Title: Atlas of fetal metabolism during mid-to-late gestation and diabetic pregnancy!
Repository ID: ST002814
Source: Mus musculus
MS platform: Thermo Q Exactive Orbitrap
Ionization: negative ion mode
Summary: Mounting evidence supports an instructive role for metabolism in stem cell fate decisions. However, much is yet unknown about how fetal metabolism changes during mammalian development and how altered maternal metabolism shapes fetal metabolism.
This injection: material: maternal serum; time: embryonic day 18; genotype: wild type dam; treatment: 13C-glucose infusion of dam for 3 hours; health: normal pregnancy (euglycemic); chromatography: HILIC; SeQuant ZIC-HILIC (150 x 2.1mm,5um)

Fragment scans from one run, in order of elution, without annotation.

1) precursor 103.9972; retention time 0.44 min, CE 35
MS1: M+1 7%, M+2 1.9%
(60.0075 1000)
(73.9022 32)
(77.8829 31)
(97.9928 35)
(98.8847 31)

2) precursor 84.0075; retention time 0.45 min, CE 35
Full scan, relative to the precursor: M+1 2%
(70.3146 1000)

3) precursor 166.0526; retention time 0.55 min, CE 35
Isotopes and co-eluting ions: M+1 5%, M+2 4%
(68.9942 49)
(79.9556 373)
(80.9635 34)
(122.9657 21)
(166.0526 1000)

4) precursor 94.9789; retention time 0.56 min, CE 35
(76.9683 1000)
(94.9789 797)

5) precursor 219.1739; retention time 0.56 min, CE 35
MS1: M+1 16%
(219.0831 11)
(219.1294 11)
(219.1741 1000)
(219.2087 14)
(219.2532 9)

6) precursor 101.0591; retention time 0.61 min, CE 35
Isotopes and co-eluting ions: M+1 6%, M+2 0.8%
(56.9942 1000)
(60.9915 627)
(61.9867 132)
(99.0411 47)
(101.0591 910)

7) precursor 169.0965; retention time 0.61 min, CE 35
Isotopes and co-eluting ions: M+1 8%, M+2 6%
(71.0122 72)
(117.8455 24)
(125.0950 57)
(142.1220 31)
(169.0965 1000)

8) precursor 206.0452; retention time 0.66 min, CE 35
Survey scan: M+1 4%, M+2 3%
(79.9556 79)
(166.0525 1000)

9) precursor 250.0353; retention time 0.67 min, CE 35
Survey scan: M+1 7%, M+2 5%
(166.0527 1000)

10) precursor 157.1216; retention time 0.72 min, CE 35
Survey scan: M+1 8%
(85.0278 34)
(95.0485 30)
(113.0589 99)
(157.1217 1000)

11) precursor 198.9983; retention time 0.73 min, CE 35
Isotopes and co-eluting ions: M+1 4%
(58.9923 188)
(68.9941 247)
(128.9951 1000)
(146.9857 115)
(180.9426 39)

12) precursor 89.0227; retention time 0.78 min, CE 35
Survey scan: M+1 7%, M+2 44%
(59.0125 60)
(65.0699 35)
(73.0104 51)
(89.0227 1000)

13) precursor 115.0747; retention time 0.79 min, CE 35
(66.0662 44)
(68.9941 107)
(71.0122 1000)
(71.0487 135)
(115.0748 728)

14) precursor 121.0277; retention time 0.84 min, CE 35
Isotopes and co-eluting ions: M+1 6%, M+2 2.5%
(79.9558 56)
(82.0060 55)
(93.0330 206)
(103.9725 51)
(121.0277 1000)

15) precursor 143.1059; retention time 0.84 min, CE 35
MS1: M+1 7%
(78.9984 52)
(99.0434 139)
(143.1060 1000)

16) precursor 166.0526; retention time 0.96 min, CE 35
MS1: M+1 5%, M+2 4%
(68.9941 45)
(79.9557 375)
(80.9635 26)
(122.9655 17)
(166.0526 1000)

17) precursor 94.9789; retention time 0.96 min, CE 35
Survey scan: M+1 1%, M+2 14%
(76.9684 1000)
(94.9789 769)

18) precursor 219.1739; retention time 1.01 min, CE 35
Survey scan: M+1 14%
(219.0939 10)
(219.1151 7)
(219.1740 1000)
(219.2192 10)
(219.2661 9)

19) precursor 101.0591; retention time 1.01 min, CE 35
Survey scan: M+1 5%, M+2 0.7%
(56.9943 1000)
(60.9916 508)
(61.9867 79)
(99.0409 41)
(101.0591 856)

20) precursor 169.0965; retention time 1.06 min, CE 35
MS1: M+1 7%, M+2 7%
(71.0122 46)
(91.8737 27)
(125.0954 59)
(160.0437 28)
(169.0965 1000)

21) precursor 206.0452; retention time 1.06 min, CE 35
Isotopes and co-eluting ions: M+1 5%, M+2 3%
(79.9556 60)
(166.0526 1000)

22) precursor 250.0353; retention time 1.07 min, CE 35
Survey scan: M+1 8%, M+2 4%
(166.0526 1000)

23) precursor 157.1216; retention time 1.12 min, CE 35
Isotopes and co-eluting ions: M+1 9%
(63.0874 17)
(78.8902 18)
(113.0593 96)
(157.1217 1000)

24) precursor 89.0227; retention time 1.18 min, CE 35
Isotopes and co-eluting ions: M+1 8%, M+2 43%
(59.0124 46)
(71.0121 48)
(73.0099 81)
(89.0227 1000)

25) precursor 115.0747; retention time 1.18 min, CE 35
(59.0122 44)
(68.9942 140)
(71.0122 1000)
(71.0486 174)
(115.0747 601)

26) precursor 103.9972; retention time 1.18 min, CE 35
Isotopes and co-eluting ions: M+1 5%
(50.9950 35)
(59.0123 56)
(60.0075 1000)
(82.9535 38)

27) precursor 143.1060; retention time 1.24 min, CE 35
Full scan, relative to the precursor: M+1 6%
(55.9070 33)
(55.9383 37)
(62.9213 39)
(78.9987 47)
(85.0276 45)
(92.0416 44)
(99.0435 130)
(100.8726 40)
(140.1300 44)
(143.1059 1000)

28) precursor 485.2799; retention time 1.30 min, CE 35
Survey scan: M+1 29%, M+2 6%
(53.9184 11)
(53.9213 50)
(469.2509 6)
(485.2801 1000)

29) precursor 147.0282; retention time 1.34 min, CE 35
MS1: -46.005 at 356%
(63.5672 601)
(75.5363 619)
(87.1390 558)
(91.2435 793)
(95.3397 604)
(96.6516 566)
(147.0279 1000)

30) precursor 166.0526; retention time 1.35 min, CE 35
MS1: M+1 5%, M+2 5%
(68.9942 47)
(79.9557 367)
(80.9636 32)
(166.0526 1000)

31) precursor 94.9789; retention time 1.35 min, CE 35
(76.9684 1000)
(94.9789 755)

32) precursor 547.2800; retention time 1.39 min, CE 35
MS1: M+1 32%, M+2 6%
(53.9213 48)
(485.2799 1000)

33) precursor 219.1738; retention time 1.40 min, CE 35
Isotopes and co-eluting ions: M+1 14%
(219.0780 10)
(219.1158 9)
(219.1389 17)
(219.1740 1000)
(219.2192 11)
(219.2590 14)

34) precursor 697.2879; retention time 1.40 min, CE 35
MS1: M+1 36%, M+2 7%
(60.9915 1000)
(297.1245 43)

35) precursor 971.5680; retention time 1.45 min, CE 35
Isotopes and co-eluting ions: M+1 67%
(485.2799 1000)

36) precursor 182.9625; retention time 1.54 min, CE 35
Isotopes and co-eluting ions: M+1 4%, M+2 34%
(68.9940 38)
(112.9594 1000)
(112.9840 39)
(182.9626 56)

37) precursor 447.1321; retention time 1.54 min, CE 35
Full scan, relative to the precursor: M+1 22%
(78.9574 53)
(148.9992 38)
(158.9236 8)
(179.0097 11)
(347.0800 5)
(417.1221 12)
(447.1317 1000)

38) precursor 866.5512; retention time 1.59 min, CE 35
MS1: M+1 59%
(78.9573 140)
(124.9991 152)
(152.9941 94)
(179.0097 31)
(181.0254 31)
(255.2315 1000)
(283.2412 55)
(327.2317 55)

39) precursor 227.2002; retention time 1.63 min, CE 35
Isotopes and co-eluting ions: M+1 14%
(227.0986 7)
(227.1213 5)
(227.1555 10)
(227.2003 1000)
(227.2356 9)

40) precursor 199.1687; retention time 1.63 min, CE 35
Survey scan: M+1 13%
(58.9922 9)
(68.9939 11)
(128.9951 38)
(146.9861 6)
(199.1687 1000)

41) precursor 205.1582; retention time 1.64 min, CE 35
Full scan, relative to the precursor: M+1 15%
(205.0717 10)
(205.1202 8)
(205.1248 8)
(205.1581 1000)
(205.1895 6)
(205.1992 6)
(205.2350 15)

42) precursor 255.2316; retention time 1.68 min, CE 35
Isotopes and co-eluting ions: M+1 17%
(255.1173 10)
(255.1733 5)
(255.2316 1000)
(255.2754 8)

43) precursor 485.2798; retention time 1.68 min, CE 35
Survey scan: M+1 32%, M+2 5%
(53.9184 11)
(53.9213 49)
(485.2799 1000)

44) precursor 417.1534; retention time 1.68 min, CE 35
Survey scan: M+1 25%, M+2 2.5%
(91.0536 41)
(135.0433 1000)

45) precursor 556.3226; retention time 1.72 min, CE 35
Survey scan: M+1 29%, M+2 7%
(78.9573 354)
(96.9679 62)
(110.9835 36)
(111.9550 50)
(124.9991 229)
(151.0148 32)
(152.9941 710)
(163.0148 43)
(179.0099 45)
(180.0175 115)
(255.2315 1000)
(409.2335 74)
(464.2750 36)

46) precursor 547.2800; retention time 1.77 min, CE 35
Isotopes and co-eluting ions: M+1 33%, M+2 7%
(53.9214 46)
(485.2799 1000)

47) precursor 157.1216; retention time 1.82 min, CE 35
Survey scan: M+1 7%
(69.0506 5)
(113.0952 9)
(134.0448 5)
(157.1217 1000)

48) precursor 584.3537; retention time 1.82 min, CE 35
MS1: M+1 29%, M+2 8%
(78.9574 363)
(96.9679 63)
(110.9836 32)
(111.9550 58)
(124.9991 245)
(152.9941 688)
(163.0147 41)
(179.0099 42)
(180.0176 109)
(283.2629 1000)
(437.2650 57)
(492.3065 36)

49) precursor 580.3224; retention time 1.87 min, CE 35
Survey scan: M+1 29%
(78.9574 341)
(96.9679 45)
(111.9550 37)
(124.9991 161)
(152.9941 860)
(171.0044 36)
(179.0097 43)
(180.0175 59)
(221.1535 42)
(279.2316 1000)
(433.2331 44)

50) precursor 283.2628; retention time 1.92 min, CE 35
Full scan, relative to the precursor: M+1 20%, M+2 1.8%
(221.1901 9)
(283.2629 1000)

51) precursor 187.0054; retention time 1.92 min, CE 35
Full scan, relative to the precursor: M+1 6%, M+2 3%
(74.0231 47)
(79.9557 296)
(80.9635 83)
(107.0485 1000)
(187.0053 577)

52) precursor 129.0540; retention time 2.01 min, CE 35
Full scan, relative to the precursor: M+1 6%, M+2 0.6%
(52.9324 73)
(58.9923 188)
(68.9942 209)
(129.0541 1000)

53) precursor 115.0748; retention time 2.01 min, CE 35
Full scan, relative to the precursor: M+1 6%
(71.0122 24)
(115.0748 1000)

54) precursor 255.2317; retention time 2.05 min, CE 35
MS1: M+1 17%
(255.1132 9)
(255.1772 8)
(255.2315 1000)
(255.3352 11)

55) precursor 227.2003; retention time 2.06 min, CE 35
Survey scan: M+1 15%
(209.1648 13)
(227.2003 1000)

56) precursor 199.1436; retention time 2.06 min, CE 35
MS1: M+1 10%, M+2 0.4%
(119.0485 159)
(128.9953 35)
(181.1329 1000)
(182.1362 32)
(199.1441 30)

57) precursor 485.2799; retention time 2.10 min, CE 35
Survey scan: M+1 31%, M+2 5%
(53.9184 11)
(53.9213 48)
(469.2490 7)
(485.2800 1000)

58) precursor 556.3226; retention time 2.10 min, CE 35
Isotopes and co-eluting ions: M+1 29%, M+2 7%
(78.9574 344)
(96.9679 56)
(110.9836 33)
(111.9551 52)
(124.9992 230)
(152.9941 672)
(163.0148 44)
(179.0097 44)
(180.0176 92)
(255.2315 1000)
(409.2336 71)
(464.2755 39)

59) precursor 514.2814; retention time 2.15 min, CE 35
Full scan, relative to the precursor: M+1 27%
(172.9896 9)
(514.2815 1000)

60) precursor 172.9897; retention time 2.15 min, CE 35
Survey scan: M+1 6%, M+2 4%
(79.9557 150)
(93.0329 1000)
(94.0362 40)
(172.9897 654)

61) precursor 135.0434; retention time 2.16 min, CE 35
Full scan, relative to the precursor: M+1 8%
(91.0318 18)
(91.0536 498)
(92.0570 20)
(93.0329 19)
(107.0485 26)
(108.0200 45)
(135.0434 1000)

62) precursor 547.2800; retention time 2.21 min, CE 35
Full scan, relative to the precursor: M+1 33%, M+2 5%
(53.9213 49)
(485.2799 1000)

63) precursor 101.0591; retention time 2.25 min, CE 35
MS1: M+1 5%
(56.9943 137)
(60.9916 76)
(69.9249 5)
(71.0486 6)
(73.0276 10)
(99.0412 8)
(101.0591 1000)

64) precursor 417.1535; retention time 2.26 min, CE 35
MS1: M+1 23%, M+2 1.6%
(135.0434 1000)

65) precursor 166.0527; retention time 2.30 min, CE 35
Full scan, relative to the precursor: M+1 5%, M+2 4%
(68.9942 116)
(71.0122 77)
(72.9415 71)
(81.9515 1000)
(81.9598 171)
(82.9595 103)
(125.0955 282)
(153.0050 171)

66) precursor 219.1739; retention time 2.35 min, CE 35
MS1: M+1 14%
(219.0799 9)
(219.1023 5)
(219.1283 9)
(219.1742 1000)
(219.2567 10)

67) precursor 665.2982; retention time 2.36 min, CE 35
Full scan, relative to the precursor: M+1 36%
(53.9214 46)
(485.2803 1000)

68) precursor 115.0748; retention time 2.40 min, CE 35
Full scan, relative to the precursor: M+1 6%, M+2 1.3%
(56.0453 6)
(58.0282 36)
(68.9942 18)
(71.0122 129)
(71.0485 21)
(87.0435 13)
(115.0748 1000)

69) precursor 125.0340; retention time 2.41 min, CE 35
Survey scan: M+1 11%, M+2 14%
(51.8968 28)
(52.7641 29)
(54.7301 36)
(59.3941 31)
(63.7964 29)
(81.0329 94)
(89.4182 35)
(99.4345 41)
(125.0339 1000)

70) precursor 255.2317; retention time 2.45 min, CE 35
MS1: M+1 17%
(255.1288 10)
(255.2316 1000)
(255.2875 10)

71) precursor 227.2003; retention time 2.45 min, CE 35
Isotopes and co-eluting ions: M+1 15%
(209.1642 18)
(227.2003 1000)

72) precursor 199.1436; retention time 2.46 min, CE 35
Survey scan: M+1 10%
(119.0487 34)
(128.9952 74)
(181.1330 1000)
(182.1364 47)

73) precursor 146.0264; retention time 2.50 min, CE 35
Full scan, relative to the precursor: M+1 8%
(62.0528 81)
(85.0279 311)
(87.0071 194)
(87.0435 1000)
(88.0467 105)
(92.0490 111)
(119.0487 105)

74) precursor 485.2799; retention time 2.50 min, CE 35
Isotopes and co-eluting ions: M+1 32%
(53.9184 11)
(53.9213 49)
(469.2464 6)
(485.2801 1000)
